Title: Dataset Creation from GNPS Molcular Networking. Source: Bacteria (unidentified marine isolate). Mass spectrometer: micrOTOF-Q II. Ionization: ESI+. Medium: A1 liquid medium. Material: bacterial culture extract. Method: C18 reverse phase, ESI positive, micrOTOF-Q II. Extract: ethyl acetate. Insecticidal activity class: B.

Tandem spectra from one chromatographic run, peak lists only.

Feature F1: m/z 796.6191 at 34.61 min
311.298;999
312.290;397
780.588;124
313.292;120
341.338;118
453.400;86
347.313;79
637.461;74
627.462;71
454.401;70
283.312;66
305.221;66
125.093;65
369.358;65
427.227;65
551.158;65
135.116;62
619.603;61
663.412;60
529.276;58
581.429;58
487.341;57

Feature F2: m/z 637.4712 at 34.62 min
635.396;999
341.341;776
634.460;702
385.361;668
130.156;634
618.574;628
613.348;533
313.197;520
333.189;506
635.546;459
623.504;425
111.116;419
371.235;412
377.802;412
607.418;412
377.202;405
569.299;398
589.567;385
265.162;371
552.409;371
635.650;371
477.385;344

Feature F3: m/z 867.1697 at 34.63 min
708.665;999
445.280;815
312.259;753
384.309;661
485.448;645
343.357;599
697.494;599
796.529;584
429.286;569
547.512;538
809.492;538
621.423;522
283.254;476
341.339;461
314.775;415
772.524;415
834.667;415
111.125;384
488.311;384
563.364;384
308.905;369
427.132;369

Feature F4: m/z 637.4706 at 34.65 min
341.340;999
623.503;564
371.226;476
634.626;468
377.208;461
133.083;387
569.308;369
635.474;317
421.246;299
309.179;288
513.367;280
353.208;251
574.351;232
634.472;210
516.074;199
380.786;192
425.370;192
499.352;192
265.204;188
397.229;188
564.355;188
283.262;184

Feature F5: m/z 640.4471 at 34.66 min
623.515;999
638.553;637
624.523;606
385.373;564
397.237;539
341.340;498
133.087;487
309.192;418
386.373;376
627.456;362
353.215;359
371.235;345
298.301;338
637.478;310
95.078;265
320.175;244
601.474;233
342.338;226
299.188;219
543.404;219
421.245;216
494.814;216

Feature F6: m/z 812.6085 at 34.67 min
283.265;999
369.367;561
812.601;314
311.312;311
427.408;197
341.337;178
679.445;178
328.738;174
382.210;165
342.336;155
312.348;152
543.466;152
678.585;149
117.087;143
294.317;136
618.582;136
781.532;136
483.836;130
466.408;127
560.511;127
297.132;124
123.119;120

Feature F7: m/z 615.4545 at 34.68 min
415.252;999
613.421;416
377.222;379
612.472;360
507.280;324
133.076;296
485.344;292
596.470;280
371.227;244
274.176;236
117.076;232
283.170;228
361.732;224
597.459;220
336.216;216
296.731;212
378.341;212
483.284;212
89.053;200
131.171;200
313.310;184
355.813;184

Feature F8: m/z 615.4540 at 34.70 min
615.454;999
596.475;256
385.354;246
415.257;234
276.154;212
535.445;210
341.332;158
371.228;152
421.237;152
612.561;144
377.206;142
613.522;132
485.310;130
133.092;124
283.191;110
336.739;100
356.333;100
533.317;100
117.101;98
590.528;98
609.909;94
471.331;92

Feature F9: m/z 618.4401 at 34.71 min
616.569;999
341.346;639
615.456;411
298.679;296
385.382;276
327.215;241
513.376;241
297.305;231
529.344;222
370.378;209
310.198;199
455.337;196
283.182;180
443.294;180
483.771;180
421.247;170
473.421;170
314.363;164
336.769;161
254.135;157
415.273;154
135.027;148

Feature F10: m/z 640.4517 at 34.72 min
623.509;999
133.084;907
638.512;750
385.362;647
341.333;576
369.235;505
638.664;474
377.216;352
371.215;347
376.266;331
505.315;331
613.330;316
554.399;296
454.370;285
320.701;280
486.269;280
505.793;280
354.208;275
502.859;265
606.479;265
621.490;260
254.138;255

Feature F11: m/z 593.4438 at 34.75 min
309.314;999
327.205;932
579.465;807
590.555;730
341.328;682
385.362;605
237.002;595
309.188;595
499.353;595
590.417;547
543.396;538
591.556;528
151.096;490
317.705;480
325.336;480
591.416;480
283.175;432
266.280;423
299.209;423
394.332;423
95.082;413
397.250;413

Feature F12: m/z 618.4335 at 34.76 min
616.460;999
342.355;609
377.206;576
421.246;569
615.453;529
133.085;516
341.337;516
422.238;483
535.462;456
533.360;377
255.149;370
371.142;364
378.217;364
295.686;351
572.415;351
335.387;344
254.136;337
283.169;337
415.241;337
523.291;331
131.062;324
586.422;324

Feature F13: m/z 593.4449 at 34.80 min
579.466;999
591.547;784
297.295;746
309.295;722
342.346;689
503.302;674
385.351;631
397.242;607
308.296;459
327.201;392
588.866;349
139.148;335
265.177;306
447.407;301
355.797;296
359.272;292
421.237;292
558.440;292
580.478;292
529.344;282
591.794;282
525.256;272

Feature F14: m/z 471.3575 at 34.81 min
471.356;999
469.362;33
387.128;30
116.051;24
452.372;17
132.045;16
160.059;15
135.121;14
201.101;14
407.232;14
265.209;14
260.154;13
344.227;13
159.073;12
173.133;12
465.371;12
285.824;12
286.021;12
303.071;11
351.374;11
398.269;11
111.043;11

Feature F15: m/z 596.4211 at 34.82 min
594.584;999
385.371;488
421.221;488
377.200;427
569.309;399
579.476;395
450.765;386
380.782;376
487.308;367
309.190;362
580.473;334
415.273;302
333.208;274
98.100;260
419.206;256
327.184;246
357.333;242
124.072;237
466.356;237
336.752;232
429.281;232
89.054;223

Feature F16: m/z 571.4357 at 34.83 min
353.223;999
371.228;626
569.422;477
377.212;436
523.273;396
551.452;390
314.235;356
563.529;344
372.241;339
427.336;327
568.567;327
419.149;321
133.081;304
443.364;299
325.272;276
569.235;276
301.264;264
307.171;264
513.419;264
553.449;264
525.275;258
547.322;258

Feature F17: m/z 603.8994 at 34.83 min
601.499;999
313.251;425
297.268;411
585.433;397
365.134;347
584.442;347
478.717;340
590.343;340
322.277;312
432.781;312
305.247;305
469.240;298
130.155;290
269.250;283
377.189;283
307.273;276
129.083;269
111.111;262
356.274;262
487.326;262
309.277;255
354.290;255

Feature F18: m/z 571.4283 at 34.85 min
133.086;999
553.447;867
341.334;748
377.215;661
393.201;542
569.457;516
353.219;509
336.242;483
552.464;463
568.502;463
371.226;430
325.376;423
547.335;397
457.326;390
554.422;384
525.277;377
459.298;370
265.150;357
386.384;351
403.365;337
419.210;337
443.341;331

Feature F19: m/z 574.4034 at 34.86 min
377.235;999
525.297;971
572.485;897
399.255;768
332.181;731
421.233;675
437.259;648
547.335;648
372.199;629
483.353;610
269.245;601
507.270;573
459.285;536
133.086;518
463.251;518
443.367;490
353.200;481
403.318;481
570.335;481
366.318;463
557.399;463
292.233;453

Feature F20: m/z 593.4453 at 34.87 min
590.553;999
385.348;941
310.313;785
327.328;623
341.341;549
591.376;520
591.563;520
547.310;497
409.266;474
309.182;439
491.424;439
579.508;416
485.297;341
336.266;329
327.209;323
459.291;312
111.114;306
489.284;306
573.284;300
363.011;289
377.213;283
323.295;277

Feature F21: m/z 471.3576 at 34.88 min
471.352;999
469.374;81
177.108;25
129.044;20
162.131;20
173.070;20
146.020;19
106.055;18
126.124;18
232.161;18
116.053;17
120.039;17
95.881;17
95.080;16
396.163;16
402.861;16
414.472;16
296.295;15
160.065;15
327.188;15
344.218;15
283.158;14

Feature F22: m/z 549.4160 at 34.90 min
298.342;999
547.486;267
546.474;191
265.157;154
341.339;125
299.338;119
535.459;119
276.154;102
421.230;82
515.430;72
315.311;71
111.109;70
296.335;70
469.350;67
325.764;66
372.968;66
353.222;65
371.160;61
385.353;59
149.026;58
346.003;58
442.309;57

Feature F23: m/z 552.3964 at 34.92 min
550.627;999
298.350;61
407.260;20
385.369;20
535.484;19
525.266;18
503.312;17
463.254;14
313.178;14
454.749;13
485.347;13
537.162;13
109.099;12
327.207;12
395.215;11
413.302;11
283.191;11
397.306;11
533.408;11
356.238;10
481.272;10

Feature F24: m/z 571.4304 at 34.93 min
372.232;999
371.231;947
569.498;738
385.387;723
353.216;715
351.208;678
341.271;656
557.408;619
386.354;596
421.220;567
311.282;559
553.424;559
525.271;529
265.164;500
309.195;484
568.561;477
552.434;432
554.409;410
442.263;380
428.265;365
460.144;358
177.104;343

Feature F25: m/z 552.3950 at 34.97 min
550.623;999
298.343;117
535.449;35
385.362;32
297.311;30
299.339;27
283.174;22
117.087;19
550.388;18
296.337;15
342.339;15
333.191;14
421.231;13
313.190;13
292.236;12
309.193;11
503.345;11
507.403;11
336.746;11
351.193;11
405.324;11
133.081;10

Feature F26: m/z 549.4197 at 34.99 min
298.347;999
547.514;236
406.233;209
299.354;203
546.486;175
341.341;164
89.057;162
503.307;144
133.088;140
547.391;132
385.361;130
529.370;124
283.176;116
427.302;116
533.496;116
535.466;114
331.172;108
309.199;104
117.106;100
300.330;99
525.277;99
421.267;95

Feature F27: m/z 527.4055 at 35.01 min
327.199;999
524.505;599
525.305;519
353.223;380
441.284;375
291.248;360
377.220;340
309.184;320
397.243;310
358.265;295
419.218;290
109.101;280
386.344;275
130.153;270
320.247;265
327.671;265
507.433;255
133.083;245
510.417;245
347.172;235
481.262;235
127.142;220

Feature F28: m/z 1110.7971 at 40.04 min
430.913;999
838.835;457
566.889;301
702.865;234
158.964;100
839.842;60
974.815;57
431.910;57
294.935;53
703.868;35
567.895;28
471.935;26
840.849;24
1110.784;16
432.921;13
607.911;13
568.895;11

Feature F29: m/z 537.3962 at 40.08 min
537.401;999
325.247;100
362.929;98
267.146;95
343.026;87
345.962;80
401.165;78
169.150;75
534.435;69
395.325;67
358.181;62
535.489;60
423.420;58
351.290;55
400.176;55
534.687;44
535.250;40
301.081;38
401.754;38
457.198;27
309.318;22
503.245;20

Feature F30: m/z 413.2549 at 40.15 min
301.159;999
287.037;808
265.183;723
164.929;680
279.137;680
410.890;617
279.872;446
264.214;425
294.836;298
301.778;276
411.168;276
273.024;234
